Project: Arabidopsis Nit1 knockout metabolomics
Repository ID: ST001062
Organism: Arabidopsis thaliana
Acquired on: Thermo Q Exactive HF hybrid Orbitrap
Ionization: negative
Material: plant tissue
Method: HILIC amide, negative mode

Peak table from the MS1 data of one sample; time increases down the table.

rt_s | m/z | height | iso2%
166 | 115.920 | 6.3e5 | -
167 | 162.913 | 6.7e5 | -
167 | 449.186 | 6.0e5 | -
167 | 110.975 | 3.3e5 | -
167 | 124.983 | 2.5e6 | -
167 | 62.588 | 1.7e6 | -
167 | 265.912 | 1.5e6 | -
167 | 116.927 | 6.3e5 | -
167 | 286.897 | 6.3e5 | -
167 | 149.912 | 5.9e5 | -
167 | 62.388 | 4.4e5 | -
168 | 61.395 | 1.9e6 | -
169 | 282.902 | 8.2e5 | -
169 | 254.015 | 5.5e5 | -
169 | 144.922 | 5.5e5 | -
169 | 197.906 | 3.5e5 | -
170 | 103.919 | 1.1e6 | -
170 | 446.167 | 1.0e6 | -
170 | 269.907 | 2.6e6 | -
170 | 425.069 | 2.2e6 | -
170 | 415.049 | 2.1e6 | -
170 | 324.057 | 2.0e6 | -
170 | 336.058 | 7.9e5 | -
170 | 231.943 | 3.6e5 | -
170 | 60.474 | 2.7e5 | -
173 | 61.590 | 3.0e5 | -
173 | 217.035 | 3.4e5 | -
176 | 345.047 | 7.4e5 | -
177 | 385.114 | 2.7e6 | -
177 | 451.118 | 1.1e6 | -
178 | 112.030 | 8.8e5 | -
179 | 112.027 | 1.5e6 | -
179 | 451.202 | 9.0e5 | -
179 | 290.063 | 8.1e5 | -
180 | 162.913 | 6.2e5 | -
180 | 175.024 | 2.0e6 | -
180 | 193.910 | 7.5e5 | -
180 | 149.912 | 6.1e5 | -
180 | 386.118 | 3.4e5 | -
180 | 100.932 | 2.6e5 | -
181 | 241.911 | 3.7e6 | -
181 | 450.198 | 3.6e6 | -
181 | 240.902 | 2.5e6 | -
181 | 213.916 | 1.7e6 | -
181 | 362.073 | 1.1e6 | -
181 | 263.016 | 7.5e5 | -
181 | 61.395 | 2.1e6 | -
182 | 582.184 | 6.5e5 | -
183 | 362.073 | 1.1e6 | -
184 | 116.927 | 3.7e5 | -
184 | 197.906 | 3.4e5 | -
184 | 61.395 | 2.3e6 | -
184 | 186.905 | 1.7e6 | -
184 | 263.016 | 9.7e5 | -
184 | 287.041 | 6.8e5 | -
184 | 195.052 | 6.8e5 | -
184 | 193.910 | 3.7e5 | -
185 | 242.899 | 5.3e5 | -
186 | 229.081 | 7.5e5 | -
186 | 61.579 | 7.0e5 | -
187 | 269.907 | 2.8e6 | -
187 | 303.887 | 1.2e6 | -
187 | 282.902 | 9.8e5 | -
187 | 62.588 | 1.8e6 | -
187 | 560.275 | 1.6e6 | -
188 | 62.399 | 7.7e5 | -
189 | 265.912 | 1.1e6 | -
189 | 116.927 | 5.7e5 | -
190 | 213.916 | 2.1e6 | -
190 | 103.919 | 1.9e6 | -
190 | 240.036 | 9.9e5 | -
190 | 203.019 | 8.5e5 | -
190 | 100.932 | 4.0e5 | -
191 | 193.910 | 7.2e5 | -
191 | 247.892 | 5.9e5 | -
192 | 211.024 | 3.3e6 | -
192 | 175.024 | 3.2e6 | -
192 | 263.016 | 8.3e5 | -
192 | 60.474 | 3.1e5 | -
193 | 425.069 | 9.6e5 | -
193 | 254.015 | 3.9e5 | -
193 | 448.092 | 3.6e5 | -
193 | 464.177 | 2.8e5 | -
193 | 415.049 | 1.0e6 | -
193 | 470.130 | 3.7e5 | -
194 | 197.906 | 9.3e5 | -
194 | 200.020 | 2.7e5 | -
194 | 188.903 | 6.2e5 | -
194 | 186.905 | 1.2e6 | -
195 | 349.053 | 3.6e5 | -
196 | 164.937 | 3.5e5 | -
197 | 62.588 | 2.1e6 | -
197 | 451.202 | 6.6e5 | -
197 | 242.899 | 3.2e5 | -
197 | 62.387 | 2.7e5 | -
197 | 212.075 | 4.0e5 | -
198 | 61.991 | 4.1e6 | -
200 | 450.199 | 2.7e6 | -
200 | 345.047 | 8.5e5 | -
200 | 149.912 | 8.7e5 | -
